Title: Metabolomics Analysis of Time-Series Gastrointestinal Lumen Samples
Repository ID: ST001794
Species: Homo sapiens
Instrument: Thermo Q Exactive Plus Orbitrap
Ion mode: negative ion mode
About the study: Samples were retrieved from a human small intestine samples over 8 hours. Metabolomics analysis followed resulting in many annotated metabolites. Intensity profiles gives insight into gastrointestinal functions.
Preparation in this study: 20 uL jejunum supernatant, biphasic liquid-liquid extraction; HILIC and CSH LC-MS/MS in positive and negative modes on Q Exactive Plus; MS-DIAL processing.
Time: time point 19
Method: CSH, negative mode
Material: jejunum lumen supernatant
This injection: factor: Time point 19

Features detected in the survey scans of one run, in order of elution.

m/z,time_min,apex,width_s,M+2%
143.070,8.68,5.8e4,5,-
116.024,8.68,5.8e4,12,-
297.997,8.69,6.3e4,9,-
298.129,8.70,2.0e5,5,-
256.235,8.70,1.9e5,6,-
445.353,8.70,6.2e4,10,-
820.640,8.70,1.4e5,2,-
705.551,8.70,1.3e5,4,-
463.011,8.70,1.3e5,4,-
465.325,8.70,1.0e5,5,-
334.106,8.70,7.6e4,3,-
470.267,8.70,6.1e4,4,-
278.938,8.70,5.9e4,12,-
405.303,8.70,5.9e4,3,-
537.015,8.71,1.1e5,4,-
420.322,8.71,7.2e4,7,-
292.010,8.71,6.8e4,2,-
272.095,8.71,5.6e4,3,-
619.460,8.72,2.8e5,11,-
141.046,8.72,2.1e5,31,-
212.101,8.72,2.0e5,4,-
382.914,8.72,1.7e5,4,-
288.030,8.72,1.5e5,7,-
215.081,8.72,6.6e4,4,-
404.950,8.72,5.9e4,10,-
157.010,8.73,5.6e4,3,-
332.995,8.73,6.8e4,4,-
212.926,8.74,3.0e5,2,-
211.226,8.74,2.6e5,3,-
233.923,8.74,1.6e5,6,-
337.235,8.74,7.5e4,6,-
256.082,8.74,7.0e4,5,-
482.332,8.74,6.6e4,9,-
322.893,8.74,6.5e4,4,-
262.975,8.75,1.2e5,2,-
370.242,8.75,6.7e4,10,-
508.348,8.75,5.6e4,3,-
141.022,8.76,1.8e5,5,-
220.019,8.76,1.3e5,6,-
445.220,8.76,2.6e5,7,-
577.413,8.76,1.7e5,6,-
215.080,8.76,1.0e5,2,-
497.001,8.76,7.1e4,6,-
447.217,8.76,6.9e4,5,-
246.980,8.76,5.7e4,6,-
137.026,8.77,2.4e5,6,-
262.926,8.78,1.2e5,8,-
213.015,8.78,6.9e4,7,-
492.361,8.78,2.1e5,8,-
201.024,8.78,2.1e5,19,-
140.985,8.78,2.0e5,3,-
508.935,8.78,1.2e5,3,-
239.095,8.78,6.8e4,6,-
215.081,8.78,6.6e4,2,-
348.965,8.78,5.8e4,3,-
242.984,8.78,5.7e4,6,-
135.034,8.79,2.5e5,11,-
142.040,8.79,7.3e4,13,-
373.046,8.80,7.0e4,9,-
334.106,8.80,6.4e4,8,-
316.103,8.80,1.8e5,3,-
213.136,8.80,1.5e5,2,-
266.962,8.80,6.1e4,7,-
352.928,8.81,6.3e4,6,-
211.224,8.82,2.0e5,6,-
226.054,8.82,7.2e4,6,-
188.970,8.83,1.6e5,2,-
213.132,8.83,1.2e5,2,-
173.117,8.83,5.8e4,6,-
143.990,8.83,1.1e5,17,-
140.984,8.84,2.1e5,3,-
494.920,8.85,6.4e4,9,-
470.267,8.85,5.6e4,10,-
141.009,8.85,2.0e5,13,-
215.081,8.85,1.2e5,7,-
114.935,8.85,9.7e4,3,-
160.972,8.85,5.8e4,3,-
420.322,8.86,6.1e4,7,-
705.551,8.86,6.0e4,10,-
398.986,8.87,1.6e5,3,-
226.090,8.87,1.3e5,2,-
322.948,8.87,1.3e5,2,-
483.327,8.87,1.3e5,3,-
370.867,8.87,1.2e5,13,-
292.945,8.87,7.1e4,9,-
455.249,8.87,6.2e4,5,-
210.058,8.88,2.6e5,26,-
227.201,8.88,1.2e5,7,-
141.046,8.89,2.2e5,10,-
135.034,8.89,2.2e5,5,-
218.962,8.89,1.0e5,10,-
403.305,8.89,6.3e4,5,-
269.248,8.90,6.6e4,15,-
159.977,8.90,5.8e4,14,-
116.971,8.90,2.8e5,38,-
159.101,8.90,7.1e4,19,-
387.062,8.90,6.0e4,2,-
434.337,8.91,1.6e5,5,-
235.979,8.91,6.8e4,6,-
522.999,8.91,6.1e4,8,-
379.267,8.92,1.2e5,8,-
494.919,8.92,1.2e5,5,-
508.880,8.92,5.9e4,3,-
262.926,8.92,1.5e5,4,-
215.081,8.92,7.3e4,6,-
363.256,8.92,5.9e4,12,-
140.985,8.93,2.1e5,4,-
143.990,8.93,7.5e4,14,-
464.917,8.93,6.4e4,8,-
508.348,8.93,6.1e4,5,-
213.020,8.94,1.6e5,18,-
213.015,8.94,9.6e4,13,-
142.003,8.94,6.3e4,3,-
126.091,8.95,1.5e5,5,-
486.899,8.95,1.4e5,5,-
300.911,8.95,1.1e5,5,-
119.024,8.95,7.3e4,24,-
447.217,8.95,7.3e4,6,-
270.974,8.95,6.3e4,9,-
370.243,8.95,1.3e5,3,-
445.353,8.95,7.0e4,10,-
348.965,8.95,6.4e4,8,-
469.210,8.95,5.8e4,2,-
777.591,8.96,1.5e5,5,-
394.262,8.96,1.3e5,8,-
292.945,8.96,6.9e4,24,-
160.972,8.96,5.8e4,6,-
278.938,8.97,1.6e5,3,-
292.010,8.97,1.2e5,7,-
212.055,8.98,4.3e5,27,-
373.046,8.98,1.3e5,4,-
274.971,8.98,7.0e4,3,-
374.013,8.98,6.8e4,2,-
469.028,8.98,2.2e5,3,-
212.926,8.99,3.0e5,13,-
135.034,9.00,2.3e5,3,-
240.944,9.00,1.6e5,9,-
256.956,9.00,1.2e5,15,-
220.959,9.00,5.6e4,7,-
325.183,9.00,2.1e5,4,-
394.287,9.00,1.3e5,7,-
409.244,9.00,1.3e5,11,-
140.985,9.01,2.5e5,11,-
174.991,9.01,7.3e4,7,-
137.026,9.03,2.3e5,8,-
141.009,9.03,1.9e5,2,-
482.332,9.03,1.3e5,3,-
192.957,9.03,1.3e5,8,-
282.251,9.03,7.1e4,16,-
310.901,9.04,1.6e5,3,-
405.303,9.04,7.0e4,5,-
211.227,9.05,2.3e5,13,-
336.909,9.05,1.8e5,5,-
414.886,9.05,1.3e5,7,-
522.999,9.05,7.2e4,5,-
242.984,9.05,5.8e4,4,-
141.046,9.05,2.1e5,7,-
140.983,9.05,1.7e5,4,-
288.908,9.05,6.7e4,11,-
126.091,9.06,1.6e5,2,-
382.011,9.06,6.1e4,6,-
135.034,9.07,2.6e5,5,-
494.920,9.07,1.5e5,5,-
217.038,9.08,1.6e5,13,-
231.978,9.08,5.9e4,3,-
219.006,9.08,5.7e4,5,-
154.995,9.08,6.8e4,17,-
447.217,9.08,5.7e4,3,-
232.978,9.09,1.7e5,10,-
262.975,9.09,1.3e5,3,-
620.463,9.09,7.6e4,2,-
212.108,9.09,7.1e4,9,-
537.015,9.09,6.9e4,13,-
277.028,9.09,6.8e4,7,-
508.348,9.09,7.1e4,5,-
282.251,9.09,7.1e4,7,-
220.019,9.09,7.1e4,14,-
157.010,9.09,6.5e4,6,-
155.945,9.10,1.6e5,2,-
427.017,9.10,1.2e5,27,-
348.965,9.10,5.8e4,3,-
374.893,9.11,1.4e5,9,-
278.938,9.11,1.1e5,5,-
213.022,9.12,1.6e5,2,-
292.010,9.12,7.1e4,2,-
215.081,9.12,6.7e4,3,-
224.022,9.12,1.5e5,6,-
482.985,9.12,7.5e4,10,-
434.980,9.12,6.4e4,16,-
141.009,9.13,2.0e5,2,-
246.980,9.13,7.2e4,11,-
334.106,9.13,6.3e4,4,-
440.948,9.14,2.1e5,5,-
212.048,9.14,1.6e5,5,-
568.902,9.14,1.1e5,3,-
482.332,9.14,6.8e4,5,-
119.023,9.14,1.2e5,3,-
778.593,9.14,6.8e4,5,-
316.977,9.14,6.1e4,6,-
135.034,9.15,2.4e5,3,-
